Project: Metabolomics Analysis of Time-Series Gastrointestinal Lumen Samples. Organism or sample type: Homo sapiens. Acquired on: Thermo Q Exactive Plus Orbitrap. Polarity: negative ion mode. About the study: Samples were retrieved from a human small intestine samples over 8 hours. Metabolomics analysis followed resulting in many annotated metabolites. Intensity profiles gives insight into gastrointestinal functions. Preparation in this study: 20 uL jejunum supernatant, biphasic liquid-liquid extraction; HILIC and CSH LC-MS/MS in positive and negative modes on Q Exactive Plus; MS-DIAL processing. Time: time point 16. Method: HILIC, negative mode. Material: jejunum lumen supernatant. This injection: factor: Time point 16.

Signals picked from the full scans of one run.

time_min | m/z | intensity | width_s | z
7.59 | 116.9269 | 3.1e5 | 2 | -
7.59 | 98.9703 | 1.5e5 | 2 | -
7.60 | 156.0512 | 1.9e5 | 2 | -
7.60 | 91.0021 | 6.3e5 | 1 | -
7.61 | 100.9320 | 3.1e5 | 1 | -
7.61 | 61.9868 | 2.5e5 | 5 | -
7.61 | 75.0072 | 2.4e5 | 6 | -
7.61 | 323.1005 | 2.3e5 | 3 | 1
7.62 | 115.9191 | 2.6e5 | 3 | -
7.62 | 102.9552 | 2.0e5 | 3 | -
7.63 | 100.9320 | 3.9e5 | 2 | -
7.63 | 116.9269 | 3.4e5 | 3 | -
7.63 | 96.0187 | 1.6e5 | 2 | -
7.63 | 133.0490 | 1.1e5 | 14 | -
7.63 | 94.9790 | 8.0e4 | 12 | -
7.63 | 154.9458 | 7.5e4 | 20 | -
7.64 | 116.0238 | 1.1e5 | 5 | -
7.64 | 187.0711 | 1.1e5 | 2 | 1
7.64 | 231.0976 | 8.8e4 | 2 | 1
7.64 | 92.0238 | 7.5e4 | 34 | -
7.64 | 91.0021 | 6.1e5 | 3 | -
7.64 | 370.9976 | 2.8e5 | 2 | 1
7.64 | 61.9868 | 2.3e5 | 2 | -
7.64 | 234.0689 | 1.6e5 | 15 | 1
7.64 | 438.9849 | 1.1e5 | 2 | 1
7.66 | 156.0512 | 2.6e5 | 3 | -
7.66 | 96.0187 | 1.4e5 | 1 | 1
7.67 | 132.8663 | 2.2e5 | 3 | -
7.67 | 209.0556 | 1.6e5 | 3 | 1
7.67 | 102.9552 | 1.5e5 | 3 | -
7.67 | 316.9468 | 1.2e5 | 11 | 1
7.67 | 215.0316 | 2.9e5 | 11 | -
7.67 | 61.9868 | 2.2e5 | 3 | -
7.67 | 96.0187 | 1.5e5 | 3 | 1
7.67 | 217.0287 | 9.0e4 | 11 | -
7.68 | 116.9269 | 2.6e5 | 5 | -
7.69 | 427.0155 | 8.9e4 | 5 | -
7.69 | 327.0177 | 7.6e4 | 4 | 1
7.70 | 291.0412 | 4.5e5 | 4 | 1
7.70 | 539.1261 | 2.6e5 | 2 | 1
7.70 | 359.0284 | 2.4e5 | 4 | 1
7.70 | 337.0466 | 2.3e5 | 3 | 1
7.70 | 87.0072 | 1.1e5 | 2 | -
7.70 | 265.1185 | 1.1e5 | 3 | 1
7.70 | 561.1078 | 1.0e5 | 2 | 1
7.72 | 91.0021 | 6.2e5 | 6 | -
7.72 | 89.0228 | 5.5e5 | 18 | -
7.72 | 98.9703 | 1.9e5 | 8 | -
7.72 | 133.0490 | 1.3e5 | 3 | 1
7.72 | 92.0238 | 7.7e4 | 4 | 1
7.72 | 142.9802 | 7.5e4 | 29 | -
7.72 | 258.0741 | 5.6e5 | 3 | 1
7.72 | 131.0334 | 3.7e5 | 6 | 1
7.72 | 100.9320 | 3.4e5 | 6 | -
7.72 | 82.9526 | 1.7e5 | 11 | -
7.72 | 221.0654 | 1.6e5 | 9 | -
7.73 | 222.0971 | 3.2e5 | 3 | 1
7.73 | 272.1607 | 1.6e5 | 2 | 1
7.73 | 175.0233 | 1.6e5 | 6 | -
7.73 | 87.0072 | 1.1e5 | 2 | -
7.74 | 156.0512 | 3.9e5 | 3 | -
7.74 | 132.8663 | 2.0e5 | 5 | -
7.74 | 98.9703 | 2.0e5 | 3 | -
7.75 | 102.9552 | 1.4e5 | 4 | -
7.75 | 75.0072 | 2.8e5 | 7 | 1
7.75 | 87.0072 | 1.1e5 | 3 | -
7.76 | 192.0280 | 2.9e5 | 4 | -
7.76 | 116.9269 | 2.1e5 | 2 | -
7.76 | 218.9622 | 1.7e5 | 5 | -
7.76 | 194.0251 | 9.5e4 | 4 | -
7.76 | 174.9526 | 8.3e4 | 17 | -
7.77 | 201.1232 | 2.8e5 | 2 | 1
7.77 | 231.1339 | 2.4e5 | 2 | 1
7.78 | 156.0512 | 6.0e5 | 2 | 1
7.78 | 96.0187 | 3.7e5 | 4 | 1
7.78 | 248.0530 | 1.4e5 | 2 | -
7.78 | 316.0403 | 7.6e4 | 2 | 1
7.78 | 129.0402 | 7.5e4 | 2 | -
7.80 | 91.0021 | 6.2e5 | 3 | -
7.81 | 116.0238 | 1.3e5 | 27 | -
7.82 | 75.0072 | 2.8e5 | 3 | -
7.83 | 89.0228 | 4.8e5 | 2 | -
7.85 | 75.0072 | 2.2e5 | 3 | -
7.85 | 84.9891 | 1.5e5 | 5 | -
7.85 | 255.0956 | 9.6e4 | 5 | -
7.85 | 68.9941 | 7.6e4 | 5 | -
7.86 | 102.9552 | 1.2e5 | 5 | -
7.86 | 132.9218 | 9.7e4 | 5 | -
7.86 | 521.9121 | 8.2e4 | 11 | 1
7.87 | 318.9510 | 8.4e4 | 4 | -
7.88 | 588.8962 | 5.0e5 | 12 | -
7.88 | 187.1074 | 2.8e5 | 9 | 1
7.88 | 656.8838 | 2.8e5 | 12 | 1
7.88 | 244.1292 | 2.1e5 | 5 | 1
7.88 | 724.8714 | 2.0e5 | 11 | -
7.88 | 792.8588 | 1.2e5 | 11 | -
7.88 | 133.0651 | 7.4e4 | 8 | -
7.88 | 112.9631 | 3.7e5 | 1 | -
7.88 | 100.9320 | 3.1e5 | 5 | -
7.88 | 75.0072 | 1.8e5 | 3 | -
7.89 | 113.0053 | 4.4e5 | 1 | -
7.89 | 326.0871 | 1.6e5 | 6 | -
7.89 | 758.8646 | 8.8e4 | 4 | -
7.89 | 323.0973 | 7.6e4 | 10 | -
7.90 | 113.0061 | 3.0e5 | 4 | -
7.90 | 114.9882 | 3.9e5 | 3 | -
7.91 | 217.1181 | 2.8e5 | 5 | 1
7.91 | 119.0334 | 1.6e5 | 5 | -
7.92 | 143.0333 | 8.1e4 | 5 | -
7.92 | 112.9628 | 1.8e5 | 4 | -
7.92 | 115.9191 | 1.8e5 | 6 | -
7.93 | 225.0605 | 2.8e5 | 5 | 1
7.93 | 113.0227 | 1.8e5 | 5 | -
7.93 | 75.0072 | 1.4e5 | 3 | -
7.93 | 299.0973 | 1.8e5 | 3 | 1
7.93 | 101.0228 | 1.5e5 | 4 | -
7.93 | 71.0123 | 1.4e5 | 5 | -
7.94 | 124.1203 | 2.8e5 | 7 | 1
7.94 | 116.0700 | 1.6e5 | 9 | -
7.94 | 180.0652 | 1.3e5 | 5 | -
7.94 | 96.0187 | 1.1e5 | 2 | -
7.94 | 192.1080 | 9.1e4 | 7 | -
7.95 | 345.1767 | 1.0e5 | 3 | 1
7.96 | 257.0770 | 3.1e5 | 5 | 1
7.97 | 177.0179 | 1.1e5 | 3 | 1
7.98 | 259.1290 | 5.7e5 | 2 | 1
7.98 | 260.0225 | 1.9e5 | 3 | 1
7.98 | 205.0640 | 1.6e5 | 3 | 1
7.98 | 75.0073 | 1.0e5 | 2 | -
7.99 | 100.9320 | 4.0e5 | 3 | -
7.99 | 115.9191 | 2.4e5 | 1 | -
7.99 | 133.0490 | 1.1e5 | 1 | -
7.99 | 132.8662 | 1.0e5 | 1 | -
7.99 | 455.1394 | 3.1e5 | 2 | 1
7.99 | 144.9219 | 1.3e5 | 31 | -
7.99 | 87.0072 | 1.2e5 | 8 | -
7.99 | 501.1449 | 7.8e4 | 2 | 1
7.99 | 332.1817 | 5.9e5 | 2 | 1
7.99 | 423.2350 | 1.2e5 | 5 | -
7.99 | 371.1183 | 8.9e4 | 2 | 1
8.00 | 100.9320 | 4.0e5 | 1 | -
8.00 | 172.9565 | 2.2e5 | 3 | -
8.00 | 251.1028 | 2.1e5 | 2 | 1
8.00 | 293.1134 | 1.6e5 | 2 | 1
8.00 | 102.9552 | 8.3e4 | 13 | -
8.00 | 229.0474 | 1.8e5 | 2 | 1
8.00 | 132.8663 | 1.4e5 | 2 | -
8.00 | 352.1502 | 8.2e4 | 3 | 1
8.01 | 133.0490 | 2.1e5 | 1 | -
8.01 | 211.1076 | 1.1e5 | 6 | 1
8.02 | 116.9269 | 2.3e5 | 1 | -
8.02 | 350.6535 | 7.9e4 | 3 | 2
8.02 | 285.1060 | 1.9e5 | 2 | 1
8.02 | 187.1074 | 1.1e5 | 2 | -
8.02 | 61.9868 | 9.4e4 | 4 | -
8.03 | 233.0765 | 5.4e5 | 2 | 1
8.03 | 100.9320 | 4.2e5 | 3 | -
8.03 | 318.1659 | 4.0e5 | 2 | 1
8.04 | 173.0441 | 5.9e5 | 2 | 1
8.04 | 245.1133 | 5.1e5 | 2 | 1
8.04 | 288.1556 | 2.9e5 | 2 | 1
8.04 | 302.1711 | 1.2e5 | 2 | 1
8.04 | 241.0319 | 1.1e5 | 2 | -
8.04 | 261.0719 | 1.0e5 | 2 | -
8.04 | 285.0540 | 8.5e4 | 5 | -
8.05 | 280.1028 | 1.1e5 | 2 | -
8.05 | 132.8663 | 1.6e5 | 2 | -
8.05 | 316.1503 | 1.4e5 | 2 | 1
8.05 | 283.0539 | 8.4e4 | 2 | -
8.05 | 185.0918 | 1.6e5 | 2 | 1
8.05 | 427.2183 | 1.1e5 | 3 | 1
8.06 | 242.0772 | 2.0e5 | 2 | 1
8.06 | 292.1294 | 1.5e5 | 3 | 1
8.06 | 371.2652 | 8.4e4 | 2 | 1
8.07 | 133.0490 | 1.9e5 | 8 | -
8.07 | 115.9191 | 2.2e5 | 12 | -
8.07 | 75.0072 | 1.2e5 | 5 | -
8.07 | 208.9334 | 8.5e4 | 5 | -
8.07 | 301.1508 | 8.2e4 | 2 | -
8.08 | 241.0795 | 1.2e5 | 4 | 1
8.08 | 347.1350 | 1.2e5 | 2 | 1
8.08 | 330.0868 | 7.7e4 | 12 | -
8.09 | 173.0077 | 1.5e5 | 2 | -
8.09 | 270.0613 | 8.4e4 | 3 | 1
8.09 | 342.1659 | 1.3e5 | 3 | 1
8.10 | 275.0699 | 3.8e5 | 3 | 1
8.10 | 257.0537 | 2.1e5 | 2 | 1
8.10 | 132.8663 | 2.0e5 | 3 | -
8.10 | 267.0826 | 1.9e5 | 2 | 1
8.10 | 393.1769 | 7.5e4 | 2 | 1
8.10 | 377.0845 | 2.5e5 | 3 | 1
8.10 | 281.1134 | 2.0e5 | 2 | 1
8.10 | 446.2240 | 8.4e4 | 2 | 1
8.10 | 350.1348 | 7.6e4 | 2 | -
8.11 | 244.1293 | 3.1e5 | 3 | 1
8.12 | 258.1450 | 2.5e5 | 2 | 1
8.12 | 171.0397 | 2.0e5 | 3 | 1
8.12 | 259.1290 | 1.9e5 | 2 | -
8.12 | 316.1503 | 9.8e4 | 3 | 1
8.13 | 324.0802 | 2.8e5 | 2 | 1
8.13 | 310.1165 | 1.0e5 | 2 | 1
8.13 | 392.0677 | 9.8e4 | 2 | 1
8.13 | 513.1934 | 8.3e4 | 1 | 1
8.13 | 342.1271 | 7.9e4 | 3 | 1
8.13 | 579.1898 | 3.6e5 | 3 | 1
8.14 | 301.1507 | 1.1e5 | 3 | 1
8.15 | 132.8663 | 2.0e5 | 4 | -
8.15 | 421.0741 | 8.1e4 | 43 | -
8.15 | 354.1425 | 7.8e4 | 3 | 1
8.15 | 89.0228 | 3.3e5 | 2 | -
8.16 | 281.0770 | 1.2e5 | 2 | 1
8.16 | 285.1059 | 1.0e5 | 2 | 1
8.17 | 403.2185 | 3.5e5 | 3 | 1
8.17 | 237.0870 | 1.2e5 | 2 | 1
8.17 | 116.9269 | 2.8e5 | 6 | -
8.17 | 263.1062 | 2.7e5 | 4 | 1
8.17 | 144.0287 | 9.3e4 | 3 | -
8.18 | 278.1136 | 1.5e5 | 3 | 1
8.18 | 133.0793 | 1.1e5 | 1 | -
8.19 | 89.0228 | 3.2e5 | 2 | -
8.19 | 130.0606 | 2.3e5 | 3 | -
8.19 | 261.0277 | 1.6e5 | 3 | -
8.19 | 288.0351 | 7.6e4 | 3 | -
8.19 | 227.1026 | 2.0e5 | 4 | 1
8.19 | 174.0757 | 9.3e4 | 3 | -
8.19 | 350.1347 | 8.4e4 | 3 | 1
8.20 | 88.0388 | 5.4e5 | 3 | 1
8.20 | 198.0483 | 2.6e5 | 3 | 1
8.20 | 133.0794 | 2.0e5 | 2 | -
8.20 | 201.0672 | 2.0e5 | 3 | 1
8.21 | 91.0576 | 4.3e5 | 3 | 1
8.21 | 276.1013 | 2.9e5 | 2 | 1
8.21 | 463.2662 | 1.8e5 | 4 | 1
8.21 | 61.9868 | 2.0e5 | 6 | -
8.21 | 221.0655 | 1.7e5 | 3 | 1
8.21 | 287.0512 | 1.4e5 | 2 | -
8.21 | 656.3613 | 1.3e5 | 2 | 1
8.21 | 75.0072 | 1.3e5 | 6 | -
8.21 | 314.0983 | 1.3e5 | 2 | 1
8.21 | 192.0580 | 1.2e5 | 4 | 1
8.21 | 347.0740 | 1.2e5 | 3 | 1
8.21 | 464.3001 | 1.1e5 | 26 | 1
8.21 | 177.0390 | 1.0e5 | 4 | -
8.21 | 311.0974 | 9.9e4 | 3 | -
8.21 | 357.1027 | 7.6e4 | 3 | -
8.21 | 274.9730 | 7.4e4 | 3 | -
8.22 | 281.1133 | 4.6e5 | 2 | 1
8.22 | 116.9269 | 4.6e5 | 6 | -
8.22 | 185.0918 | 4.4e5 | 3 | 1
8.22 | 367.1021 | 3.8e5 | 3 | -
8.22 | 89.0228 | 3.8e5 | 2 | -
8.22 | 133.0490 | 3.6e5 | 4 | 1
8.22 | 147.0283 | 3.5e5 | 4 | 1
8.22 | 352.1027 | 2.8e5 | 3 | 1
8.22 | 92.0639 | 2.4e5 | 2 | -
8.22 | 487.2508 | 1.8e5 | 2 | 1
8.22 | 195.0497 | 1.4e5 | 4 | -
8.22 | 271.0904 | 1.4e5 | 2 | -
8.22 | 263.0763 | 1.3e5 | 4 | -
8.22 | 216.0174 | 1.3e5 | 2 | 2
8.22 | 129.0177 | 1.2e5 | 6 | -
8.22 | 368.0957 | 1.2e5 | 4 | 1
8.22 | 278.9982 | 1.2e5 | 3 | -
8.22 | 140.9845 | 1.2e5 | 4 | -
8.22 | 448.3055 | 1.1e5 | 5 | 1
8.22 | 277.9917 | 9.5e4 | 2 | -
8.22 | 88.2713 | 8.5e4 | 3 | -
8.22 | 157.9297 | 8.5e4 | 5 | -
8.22 | 430.2290 | 8.1e4 | 2 | -
8.22 | 249.0608 | 8.0e4 | 3 | -
8.22 | 220.0451 | 7.7e4 | 2 | -
8.22 | 205.0341 | 7.5e4 | 5 | -
8.23 | 100.9320 | 4.0e5 | 21 | -
8.23 | 357.2494 | 1.3e5 | 2 | 1
8.23 | 290.0872 | 1.1e5 | 5 | -
8.23 | 318.1084 | 1.1e5 | 2 | -
8.23 | 223.0253 | 1.0e5 | 2 | -
8.23 | 131.0334 | 1.0e5 | 4 | -
8.23 | 138.0181 | 1.0e5 | 6 | -
8.23 | 87.0072 | 1.0e5 | 20 | -
8.23 | 232.0815 | 9.9e4 | 2 | -
8.23 | 215.0316 | 9.0e4 | 5 | -
8.23 | 400.2187 | 8.8e4 | 2 | -
8.23 | 407.2137 | 8.7e4 | 1 | -
8.23 | 219.0498 | 4.6e5 | 6 | -
8.23 | 196.0714 | 2.3e5 | 2 | -
8.23 | 245.0769 | 1.9e5 | 2 | -
8.23 | 132.8663 | 1.9e5 | 5 | -
8.23 | 188.9403 | 1.6e5 | 48 | -
8.23 | 285.0541 | 1.4e5 | 4 | -
8.23 | 233.9289 | 1.2e5 | 45 | -
8.23 | 330.1659 | 9.5e4 | 2 | -
8.24 | 207.0498 | 2.1e5 | 8 | 1
8.24 | 349.0896 | 1.7e5 | 4 | 1
8.24 | 338.1347 | 8.3e4 | 2 | -
8.25 | 298.1010 | 1.8e5 | 3 | 1
8.25 | 266.0904 | 1.7e5 | 3 | -
8.25 | 375.1872 | 1.0e5 | 3 | 1
8.26 | 237.0870 | 1.6e5 | 2 | 1
8.26 | 262.0857 | 1.1e5 | 2 | 1
8.26 | 316.1503 | 9.8e4 | 5 | 1
8.27 | 634.2828 | 1.5e5 | 2 | 1
8.27 | 272.0879 | 1.1e5 | 3 | -
8.28 | 267.0953 | 1.3e5 | 3 | -
8.29 | 279.0977 | 2.9e5 | 3 | 1
8.29 | 318.1659 | 6.2e5 | 3 | 1
8.29 | 310.0648 | 7.9e4 | 2 | -
8.29 | 261.0872 | 7.6e4 | 3 | -
8.29 | 618.3091 | 2.2e5 | 2 | 1
8.29 | 319.0790 | 1.6e5 | 3 | 1
8.29 | 329.1079 | 9.7e4 | 2 | 1
8.29 | 283.1025 | 8.2e4 | 2 | -
8.30 | 110.9837 | 1.4e5 | 1 | -
8.30 | 221.0049 | 1.1e5 | 4 | 1
8.31 | 298.0606 | 2.1e5 | 4 | 1
8.31 | 379.1611 | 2.4e5 | 3 | 1
8.31 | 275.0531 | 1.8e5 | 3 | 1
8.33 | 116.9269 | 2.6e5 | 3 | -
8.34 | 132.8663 | 1.9e5 | 8 | -
8.34 | 274.1401 | 3.4e5 | 3 | 1
8.34 | 178.9713 | 1.3e5 | 4 | -
8.34 | 310.1166 | 7.5e4 | 2 | -
8.34 | 110.9837 | 4.0e5 | 5 | -
8.34 | 78.9575 | 3.4e5 | 7 | -
8.34 | 235.0748 | 1.5e5 | 3 | 1
8.35 | 465.0789 | 1.6e5 | 7 | -
8.35 | 127.0497 | 8.4e4 | 3 | -
8.36 | 116.9269 | 2.6e5 | 1 | -
8.36 | 75.0072 | 1.1e5 | 2 | -
8.36 | 215.1025 | 1.8e5 | 11 | -
8.36 | 115.9191 | 1.3e5 | 15 | -
8.37 | 373.1716 | 3.5e5 | 4 | 1
8.38 | 74.0231 | 1.2e5 | 1 | -
8.38 | 380.1451 | 1.1e5 | 3 | -
8.39 | 186.0370 | 4.6e5 | 5 | -
8.39 | 138.9691 | 2.4e5 | 2 | -
8.39 | 316.1503 | 9.9e4 | 5 | -
8.39 | 252.0245 | 8.3e4 | 3 | -
8.40 | 259.0902 | 4.0e5 | 3 | 1
8.40 | 163.0597 | 3.7e5 | 33 | 1
8.40 | 110.9837 | 3.3e5 | 3 | -
8.40 | 258.9781 | 3.1e5 | 3 | 1
8.40 | 74.0232 | 2.5e5 | 2 | -
8.40 | 171.0760 | 1.4e5 | 3 | -
8.40 | 176.0081 | 1.2e5 | 4 | -
8.40 | 61.9868 | 1.2e5 | 3 | -
8.40 | 387.1873 | 1.0e5 | 3 | 1
8.40 | 233.9348 | 9.1e4 | 45 | -
8.40 | 327.0775 | 7.5e4 | 3 | -
8.40 | 264.1217 | 3.2e5 | 3 | 1
8.40 | 249.0606 | 2.4e5 | 2 | 1
8.40 | 308.1242 | 1.8e5 | 2 | 1
8.40 | 346.1609 | 1.7e5 | 3 | 1
8.40 | 122.0745 | 1.6e5 | 3 | -
8.40 | 264.0095 | 1.4e5 | 3 | 1
8.41 | 191.0683 | 2.1e5 | 5 | 1
8.41 | 75.0072 | 2.0e5 | 4 | -
8.41 | 259.0120 | 1.5e5 | 2 | -
8.41 | 124.0841 | 9.8e4 | 3 | -
8.41 | 143.9505 | 9.8e4 | 48 | -
8.41 | 75.0294 | 9.5e4 | 3 | -
8.42 | 232.9305 | 4.6e5 | 49 | -
8.42 | 345.1768 | 2.6e5 | 4 | 1
8.43 | 286.1399 | 8.8e4 | 2 | -
8.43 | 474.2190 | 7.5e4 | 3 | 1
8.45 | 367.1377 | 3.0e5 | 3 | 1
8.45 | 486.2556 | 1.2e5 | 3 | 1
8.45 | 502.1931 | 1.0e5 | 3 | 1
8.45 | 193.0340 | 2.1e5 | 3 | -
8.45 | 421.1723 | 1.0e5 | 4 | 1
8.45 | 61.9868 | 9.1e4 | 2 | -
8.46 | 260.1243 | 2.8e5 | 3 | 1
8.46 | 132.8663 | 2.1e5 | 4 | -
8.46 | 302.1348 | 1.4e5 | 8 | -
8.46 | 227.0638 | 1.2e5 | 3 | -
8.47 | 309.1082 | 2.1e5 | 3 | -
8.48 | 295.0925 | 2.6e5 | 3 | 1
8.48 | 294.1087 | 2.3e5 | 3 | 1
8.48 | 230.1136 | 1.8e5 | 3 | 1
8.48 | 388.1824 | 1.1e5 | 3 | 1
8.48 | 274.1400 | 4.4e5 | 5 | 1
8.48 | 271.0902 | 1.1e5 | 3 | 1
8.49 | 292.0964 | 1.6e5 | 3 | 1
8.49 | 310.1171 | 9.6e4 | 3 | 1
8.49 | 116.0238 | 8.6e4 | 7 | -
8.49 | 61.9868 | 1.0e5 | 4 | -
8.49 | 545.2184 | 8.9e4 | 3 | 1
8.50 | 316.1503 | 4.5e5 | 2 | 1
8.50 | 301.1507 | 2.5e5 | 3 | 1
8.50 | 399.1872 | 9.2e4 | 3 | 1
8.51 | 318.1659 | 2.3e5 | 3 | 1
8.51 | 387.1874 | 1.3e5 | 3 | -
8.51 | 464.1770 | 1.3e5 | 3 | 1
8.51 | 236.0765 | 1.2e5 | 3 | 1
8.52 | 341.1077 | 2.9e5 | 5 | 1
8.52 | 332.1454 | 1.1e5 | 3 | 1
8.52 | 659.3359 | 1.1e5 | 2 | 1
8.52 | 75.0072 | 1.0e5 | 1 | -
8.53 | 346.1609 | 1.5e5 | 4 | 1
8.53 | 365.1454 | 2.7e5 | 3 | 1
